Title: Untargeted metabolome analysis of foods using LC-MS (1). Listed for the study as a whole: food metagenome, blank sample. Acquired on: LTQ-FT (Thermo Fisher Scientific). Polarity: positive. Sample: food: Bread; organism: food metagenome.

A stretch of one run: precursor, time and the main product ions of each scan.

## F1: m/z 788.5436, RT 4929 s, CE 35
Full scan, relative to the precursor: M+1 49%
342.663:1 603.574:74 604.512:100 609.648:1 691.552:3 771.253:1

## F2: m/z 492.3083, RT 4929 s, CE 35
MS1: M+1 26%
184.073:100 252.307:2 273.079:2 283.158:1 338.419:3 339.388:15 371.276:2 391.760:4 451.326:1 476.437:100

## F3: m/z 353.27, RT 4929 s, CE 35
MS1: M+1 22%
135.095:1 148.906:2 151.138:3 163.038:5 164.975:2 173.092:2 177.116:4 179.068:2 183.044:1 184.139:2 187.027:3 201.016:1 229.144:1 230.910:1 243.192:36 245.265:3 261.178:100 263.235:9 279.088:3 317.296:3 335.358:40 343.964:13

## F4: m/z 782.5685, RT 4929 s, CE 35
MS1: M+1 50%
411.248:40 421.359:21 478.511:100 496.487:22 500.566:62 505.215:26 519.465:40 520.453:35 642.461:96 701.574:23 740.377:48 765.850:16

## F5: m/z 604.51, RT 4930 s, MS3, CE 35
155.499:9 177.234:11 189.323:15 195.101:5 208.391:10 245.346:14 263.387:58 264.826:53 265.482:40 266.246:27 267.349:36 284.390:7 285.316:5 317.637:4 319.431:100 320.496:48 321.476:11 326.297:10 341.656:21 348.498:18 518.564:20 530.148:11

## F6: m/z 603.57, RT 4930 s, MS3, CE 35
201.232:15 203.215:25 207.149:23 213.404:55 217.325:34 223.112:10 241.511:38 245.357:50 247.181:14 263.245:48 265.320:38 267.387:12 303.270:18 319.464:100 325.662:29 339.146:24 341.835:27 511.584:5 529.499:96 547.049:68

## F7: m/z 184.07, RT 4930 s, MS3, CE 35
59.860:14 70.824:3 86.045:100 124.919:53 165.972:13

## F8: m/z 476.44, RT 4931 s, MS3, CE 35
149.066:3 163.090:8 181.031:68 236.993:4 291.117:2 293.463:3 323.440:4 417.223:100 417.865:5 457.437:6

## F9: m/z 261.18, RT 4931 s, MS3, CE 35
120.946:3 133.118:2 135.109:3 137.060:2 145.140:6 146.937:2 149.088:11 153.035:3 158.996:4 160.976:8 163.168:10 173.045:7 174.974:4 177.107:5 187.041:6 189.227:2 191.087:2 201.337:8 215.154:7 233.155:7 241.301:2 243.290:100

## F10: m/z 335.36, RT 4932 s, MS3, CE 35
134.803:11 149.098:3 151.052:5 162.269:8 163.207:8 175.001:20 187.156:12 189.077:9 209.046:2 217.252:4 219.325:7 222.624:4 225.273:9 233.108:28 243.176:100 250.251:3 261.136:12 317.305:54

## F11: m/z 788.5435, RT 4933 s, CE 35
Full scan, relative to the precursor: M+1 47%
603.505:21 604.604:100 691.330:2 771.381:1

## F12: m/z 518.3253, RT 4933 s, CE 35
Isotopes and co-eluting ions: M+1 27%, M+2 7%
183.950:17 451.211:2 486.825:2 500.421:100

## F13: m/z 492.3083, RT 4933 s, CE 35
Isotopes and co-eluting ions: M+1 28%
184.052:100 337.237:3 380.465:1 476.394:96 485.346:2

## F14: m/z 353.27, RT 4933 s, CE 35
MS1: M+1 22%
149.127:2 160.984:2 163.130:3 173.127:2 177.119:4 179.166:2 184.036:1 187.141:2 205.124:1 215.070:1 233.192:1 243.168:35 245.240:3 261.217:100 263.263:14 273.205:1 279.286:2 283.191:1 317.227:3 335.315:35 343.857:2

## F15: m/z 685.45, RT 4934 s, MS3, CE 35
236.282:8 266.413:5 278.294:8 304.274:8 418.368:16 502.539:51 626.460:100

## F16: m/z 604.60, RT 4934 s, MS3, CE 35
192.118:29 193.327:16 241.195:42 248.408:18 249.326:100 250.382:25 263.416:43 265.082:56 266.417:17 267.179:24 286.169:17 304.389:60 320.456:13 324.517:29 335.290:49 341.413:35 342.280:13 398.243:16 501.519:14 530.570:13

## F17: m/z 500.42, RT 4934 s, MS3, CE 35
245.350:1 261.251:2 305.211:2 441.266:100 482.478:1

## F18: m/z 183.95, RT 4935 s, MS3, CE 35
59.960:4 86.073:100 124.952:12

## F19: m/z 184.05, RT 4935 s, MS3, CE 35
59.808:4 86.036:100 124.913:39 166.218:4

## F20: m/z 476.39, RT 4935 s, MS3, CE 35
137.070:8 162.725:3 165.278:6 166.244:7 181.031:100 193.372:2 219.143:11 237.263:3 275.447:5 281.204:4 293.415:2 379.657:2 417.397:76 458.367:1

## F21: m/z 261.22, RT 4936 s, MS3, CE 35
92.957:2 106.987:2 121.060:4 123.152:2 135.016:6 137.082:2 144.939:5 147.087:6 148.985:13 153.232:4 159.042:4 161.130:3 163.101:10 173.061:12 175.074:3 177.192:3 187.145:9 201.119:3 205.121:2 215.325:4 233.116:8 243.229:100

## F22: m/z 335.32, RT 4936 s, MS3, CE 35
133.265:10 133.881:10 138.783:8 145.182:20 161.250:25 162.941:11 173.307:39 177.125:11 187.257:85 203.346:30 231.591:10 243.339:100 261.241:77 275.263:24 277.374:9 299.556:19 317.231:80

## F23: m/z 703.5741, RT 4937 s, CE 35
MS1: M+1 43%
269.303:4 339.215:1 369.020:2 465.393:1 467.394:1 531.143:2 552.591:2 561.948:4 568.586:2 577.338:4 626.560:6 667.704:2 685.550:100 694.445:3

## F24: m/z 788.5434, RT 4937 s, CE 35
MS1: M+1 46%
603.549:72 604.544:100 605.186:1 684.471:1 690.502:1 691.505:2 772.186:3

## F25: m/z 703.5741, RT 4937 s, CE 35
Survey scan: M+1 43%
375.730:3 385.962:2 417.243:1 437.750:5 463.376:2 467.662:2 521.694:5 523.731:2 563.567:4 574.439:3 575.491:2 613.742:11 627.565:2 652.394:2 668.654:4 669.842:5 683.462:2 686.488:100 687.602:27

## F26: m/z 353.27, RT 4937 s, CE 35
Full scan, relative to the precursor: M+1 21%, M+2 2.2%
137.072:2 147.115:1 149.159:2 161.165:2 163.127:3 164.920:1 173.057:2 174.959:1 177.200:3 187.107:2 191.164:2 201.047:1 205.151:1 233.217:1 243.225:38 245.276:4 261.267:100 263.271:11 279.291:2 297.188:1 317.297:4 335.229:34

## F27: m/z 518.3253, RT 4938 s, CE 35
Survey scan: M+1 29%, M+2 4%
184.002:18 451.469:2 487.026:5 500.398:100

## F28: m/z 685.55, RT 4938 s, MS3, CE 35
264.649:5 278.523:7 306.037:3 502.554:49 530.352:7 565.570:2 626.397:100 667.739:7

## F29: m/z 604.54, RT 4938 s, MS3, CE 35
175.111:32 213.138:13 245.609:28 246.414:15 263.278:14 264.295:54 265.009:43 266.174:18 267.461:12 283.492:13 299.851:17 319.324:100 320.253:16 322.109:31 326.183:16 339.407:41 341.461:26 370.945:12 530.471:49 547.458:39 567.828:14 590.519:12

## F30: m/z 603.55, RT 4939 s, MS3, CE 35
179.176:11 203.370:16 205.005:27 226.993:4 241.283:8 245.768:7 263.239:100 265.470:32 294.980:6 301.428:9 319.332:88 321.530:11 335.624:12 341.489:5 403.351:13 483.557:8 529.686:24 554.955:4

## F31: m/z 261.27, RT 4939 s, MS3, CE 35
109.223:2 112.988:2 135.100:4 145.047:4 147.043:5 149.038:7 151.048:2 153.103:2 159.125:4 161.063:4 163.138:10 165.067:2 173.131:13 175.252:7 177.077:8 187.057:9 189.218:2 201.182:3 215.094:2 219.272:2 233.212:8 243.177:100

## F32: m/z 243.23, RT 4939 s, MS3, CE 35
90.945:7 95.010:8 107.106:8 116.974:2 119.013:13 120.959:20 122.825:6 131.187:25 133.017:18 135.051:25 145.026:46 147.040:33 149.094:7 159.150:100 161.146:54 173.093:99 175.024:14 185.225:10 187.182:72 199.388:5 201.206:41 215.038:24

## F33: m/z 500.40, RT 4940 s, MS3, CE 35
154.990:2 159.385:2 165.754:2 174.838:1 181.080:2 191.338:1 235.644:2 259.523:2 441.340:100

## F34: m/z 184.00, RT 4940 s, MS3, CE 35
86.003:100 125.024:41

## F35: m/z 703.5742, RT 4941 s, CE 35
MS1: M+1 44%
357.428:2 381.323:6 502.315:2 541.555:2 563.631:3 625.902:1 627.432:8 630.812:9 671.521:4 685.532:100 686.612:42

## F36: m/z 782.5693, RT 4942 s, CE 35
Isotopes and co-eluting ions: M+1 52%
262.076:59 346.091:14 401.665:36 471.253:30 496.478:18 499.813:20 500.457:86 502.265:18 504.578:76 520.374:19 524.309:92 526.345:47 558.764:21 570.613:81 596.390:34 641.562:26 680.025:100 716.814:52 723.537:28 736.929:52 741.182:23 764.446:33

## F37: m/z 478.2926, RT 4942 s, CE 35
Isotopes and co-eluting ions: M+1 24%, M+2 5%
263.213:3 337.350:54 417.066:4 460.285:100

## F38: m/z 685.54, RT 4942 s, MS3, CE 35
264.284:11 364.094:5 502.721:22 626.343:100

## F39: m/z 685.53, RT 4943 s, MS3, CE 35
264.099:33 502.335:66 503.008:16 626.262:100 626.933:12

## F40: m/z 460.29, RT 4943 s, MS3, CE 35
155.070:15 164.936:6 179.078:6 183.886:5 245.247:53 259.420:10 263.259:100 265.120:15 277.395:11 278.997:3 306.418:45 307.023:2 320.978:10 337.204:11 361.210:8 362.374:11 376.080:6 412.211:9 416.996:82 442.412:39 458.254:3

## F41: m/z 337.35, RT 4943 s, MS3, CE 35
106.943:55 120.858:37 131.092:31 133.258:22 135.157:40 136.848:21 145.392:24 149.152:91 151.108:24 163.041:55 167.033:24 175.230:93 187.116:25 189.143:31 193.302:22 199.412:26 201.041:48 245.107:100 263.161:24 301.613:29 307.196:30 319.261:87

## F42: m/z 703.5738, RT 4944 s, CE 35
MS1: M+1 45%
447.276:2 495.270:1 503.007:3 541.520:2 563.527:1 626.552:14 658.831:1 660.267:3 667.947:4 685.452:100 686.653:63

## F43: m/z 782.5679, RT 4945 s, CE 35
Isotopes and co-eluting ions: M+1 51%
262.240:100 263.156:13 413.509:13 478.573:46 496.447:33 641.527:36 668.517:32 704.607:12 736.316:17 748.385:37 764.749:80

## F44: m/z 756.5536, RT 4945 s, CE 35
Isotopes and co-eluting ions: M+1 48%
285.236:50 477.348:29 497.519:46 504.569:49 518.313:19 519.421:23 549.432:22 569.310:17 599.640:49 611.699:22 647.405:100 712.243:39 721.232:37 725.171:35

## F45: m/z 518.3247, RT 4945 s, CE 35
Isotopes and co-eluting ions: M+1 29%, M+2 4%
184.042:17 451.429:2 469.412:2 486.943:3 500.368:100

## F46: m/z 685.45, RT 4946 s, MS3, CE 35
264.238:44 502.491:89 625.938:23 626.625:100

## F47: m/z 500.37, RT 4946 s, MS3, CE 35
227.268:5 277.982:2 279.305:3 287.340:1 431.129:2 441.290:100

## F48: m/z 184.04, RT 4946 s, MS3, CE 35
60.072:8 85.922:100 124.834:29 166.133:7

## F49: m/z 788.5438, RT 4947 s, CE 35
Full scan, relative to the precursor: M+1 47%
603.501:100

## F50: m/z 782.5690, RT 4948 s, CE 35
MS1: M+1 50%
262.139:18 263.047:8 317.348:12 366.309:19 481.955:24 496.593:10 500.393:13 502.556:26 504.287:24 518.285:13 522.594:17 525.643:29 599.209:28 601.705:16 620.468:71 640.835:8 663.786:12 666.262:17 723.226:100 746.468:11 754.667:8 764.453:48

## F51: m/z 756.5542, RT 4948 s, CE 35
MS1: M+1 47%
256.894:29 422.119:12 478.392:100 479.541:26 494.467:35 497.515:15 500.193:9 518.227:10 574.783:43 594.528:28 595.526:34 597.628:25 604.694:20 615.532:58 645.441:14 649.378:66 661.594:28 665.208:56 698.735:50 719.401:19 725.375:14 739.975:76

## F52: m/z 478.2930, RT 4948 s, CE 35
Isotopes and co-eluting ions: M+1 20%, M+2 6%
245.267:2 263.232:5 337.349:65 417.101:5 460.196:100

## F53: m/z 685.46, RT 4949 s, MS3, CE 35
264.350:9 280.416:4 461.301:8 502.644:100 626.338:81 626.977:20 640.652:3

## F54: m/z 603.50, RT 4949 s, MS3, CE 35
175.095:20 185.271:12 199.250:14 213.302:9 245.303:28 247.302:50 263.206:100 265.288:64 266.952:42 278.618:25 319.407:71 323.469:15 324.994:16 341.409:22 386.934:14 389.335:16 399.477:9 491.031:7 511.874:9 529.546:84 536.615:10 573.968:34

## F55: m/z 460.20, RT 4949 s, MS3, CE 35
149.153:8 152.931:22 154.933:34 173.060:9 217.008:5 245.228:54 263.322:100 276.857:4 306.327:53 307.032:9 334.446:4 337.393:9 348.377:9 354.209:4 362.331:16 380.649:14 399.221:8 403.669:4 417.238:39 431.171:12 442.372:33 443.908:8

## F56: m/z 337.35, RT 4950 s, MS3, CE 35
109.209:38 110.898:25 121.096:52 122.840:31 135.042:45 142.303:29 145.273:23 147.043:31 149.244:26 161.260:25 162.850:38 175.023:100 177.389:23 193.076:33 195.218:26 219.353:48 245.352:84 255.145:42 263.253:72 301.549:37 307.558:30 319.453:37

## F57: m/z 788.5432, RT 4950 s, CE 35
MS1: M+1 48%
603.591:100

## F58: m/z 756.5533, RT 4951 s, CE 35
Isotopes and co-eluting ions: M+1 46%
311.307:45 331.231:36 350.330:22 363.191:21 428.736:26 476.371:18 478.451:33 496.386:29 500.429:12 503.302:14 518.544:40 519.231:50 573.485:15 600.327:35 614.716:7 615.680:37 651.106:46 707.535:9 709.881:41 738.562:100

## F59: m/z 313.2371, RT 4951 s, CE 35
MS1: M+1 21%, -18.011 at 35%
277.285:8 295.184:100

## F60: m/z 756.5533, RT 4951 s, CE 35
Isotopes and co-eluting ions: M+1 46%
199.993:28 367.689:23 413.340:17 420.715:17 425.496:20 478.433:71 487.675:100 496.534:27 500.718:50 519.397:59 549.451:59 560.287:19 573.486:16 596.393:42 616.773:36 631.248:47 641.702:51 667.545:59 703.980:36 713.236:21 739.268:43

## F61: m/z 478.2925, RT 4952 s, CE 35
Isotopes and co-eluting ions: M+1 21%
263.218:3 337.364:56 417.011:4 460.294:100

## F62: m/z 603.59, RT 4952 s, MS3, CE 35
175.300:7 178.852:10 191.163:13 203.072:5 205.372:5 209.054:6 245.336:5 247.377:23 249.287:10 263.194:100 265.320:87 267.154:28 301.485:6 319.381:58 321.440:13 323.410:24 337.669:9 341.477:16 354.397:6 511.474:6 527.628:5 529.583:35

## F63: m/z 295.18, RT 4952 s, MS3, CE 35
120.970:1 139.036:5 148.941:1 153.204:1 165.185:2 170.853:1 181.108:1 185.035:2 207.184:1 231.263:4 241.334:2 249.290:3 253.149:1 259.185:4 277.262:100
